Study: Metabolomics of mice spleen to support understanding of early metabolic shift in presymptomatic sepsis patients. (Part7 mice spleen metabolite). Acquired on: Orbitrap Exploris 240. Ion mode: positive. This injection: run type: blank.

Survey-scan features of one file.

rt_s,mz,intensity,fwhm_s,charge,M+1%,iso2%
608,139.112,9.2e4,54,-,-,-
608,119.086,8.0e4,11,-,-,-
608,521.829,6.9e4,5,-,-,-
608,125.032,6.7e4,7,-,-,-
609,360.362,1.7e5,5,-,-,-
609,98.079,7.7e4,16,-,-,-
609,481.817,6.1e4,3,-,-,-
609,321.240,1.3e5,12,-,-,-
609,350.947,7.9e4,11,-,-,-
609,207.159,6.5e4,8,-,-,-
609,297.279,6.1e4,4,-,-,-
609,323.916,5.7e4,11,-,-,-
610,250.214,1.5e5,4,-,-,-
610,199.126,9.1e4,68,-,-,-
610,517.778,7.9e4,10,-,-,-
610,225.148,7.6e4,15,-,-,-
610,716.436,7.2e4,10,-,-,-
610,220.935,5.8e4,6,-,-,-
610,482.405,8.8e4,24,-,-,-
610,587.869,8.5e4,9,-,-,-
610,477.301,7.4e4,6,-,-,-
610,244.227,7.3e4,11,-,-,-
610,600.698,6.9e4,14,-,-,-
610,365.303,6.8e4,7,-,-,-
611,215.126,6.3e4,16,-,-,-
612,253.180,7.7e4,16,-,-,-
612,804.491,7.7e4,10,-,-,-
612,361.222,7.7e4,9,-,-,-
612,586.452,9.7e4,3,-,-,-
612,507.793,6.9e4,3,-,-,-
612,131.070,6.5e4,13,-,-,-
613,213.160,7.9e4,9,-,-,-
613,183.138,7.2e4,6,-,-,-
613,136.990,6.9e4,8,-,-,-
614,249.206,8.4e4,34,-,-,-
614,380.337,7.3e4,16,-,-,-
614,308.280,6.5e4,7,-,-,-
614,624.237,6.3e4,6,-,-,-
614,387.322,1.2e5,3,-,-,-
614,129.055,9.9e4,31,-,-,-
614,438.379,8.4e4,18,-,-,-
614,394.352,8.3e4,7,-,-,-
614,397.272,7.5e4,34,-,-,-
614,289.274,7.2e4,11,-,-,-
614,199.133,6.9e4,9,-,-,-
614,287.149,6.2e4,7,-,-,-
615,760.463,9.1e4,35,-,-,-
615,513.322,9.0e4,30,-,-,-
615,269.211,8.3e4,62,-,-,-
615,518.813,8.0e4,5,-,-,-
615,315.134,6.5e4,13,-,-,-
616,320.316,2.1e5,5,-,-,-
616,303.289,1.6e5,5,-,-,-
616,283.225,8.5e4,8,-,-,-
616,364.834,7.8e4,30,-,-,-
616,482.405,7.2e4,16,-,-,-
616,601.375,7.2e4,10,-,-,-
616,300.290,6.8e4,11,-,-,-
616,615.455,8.4e4,9,-,-,-
616,134.959,8.1e4,11,-,-,-
616,70.065,8.0e4,70,-,-,-
617,385.154,3.9e5,5,1,28,-
617,394.214,1.2e5,3,-,-,-
617,410.348,1.1e5,3,-,-,-
617,72.044,8.8e4,62,-,-,-
617,337.272,7.5e4,14,-,-,-
617,422.311,7.3e4,9,-,-,-
618,283.263,4.0e5,107,-,-,-
618,311.295,1.5e5,7,-,-,-
618,135.080,9.8e4,5,-,-,-
618,281.210,9.2e4,5,-,-,-
618,469.296,8.4e4,8,-,-,-
618,111.080,8.3e4,12,-,-,-
618,564.359,7.4e4,10,-,-,-
618,491.309,7.1e4,6,-,-,-
618,86.060,7.1e4,29,-,-,-
618,359.243,7.1e4,10,-,-,-
618,322.295,6.9e4,3,-,-,-
618,295.226,6.0e4,7,-,-,-
618,527.403,1.7e5,22,-,-,-
618,305.269,1.6e5,4,-,-,-
618,265.253,8.8e4,20,-,-,-
618,97.101,7.8e4,10,-,-,-
618,187.133,7.7e4,9,-,-,-
618,313.177,7.6e4,10,-,-,-
618,109.065,7.3e4,37,-,-,-
618,472.781,5.6e4,5,-,-,-
619,352.246,1.2e5,3,-,-,-
619,93.070,6.9e4,4,-,-,-
619,154.123,6.6e4,4,-,-,-
620,543.842,9.2e4,20,-,-,-
620,325.235,8.2e4,16,-,-,-
620,350.947,7.4e4,9,-,-,-
620,467.302,7.4e4,6,-,-,-
620,546.400,7.3e4,4,-,-,-
620,267.231,6.5e4,13,-,-,-
620,571.429,6.5e4,3,-,-,-
620,291.195,6.1e4,6,-,-,-
621,253.180,6.6e4,18,-,-,-
621,135.117,6.4e4,12,-,-,-
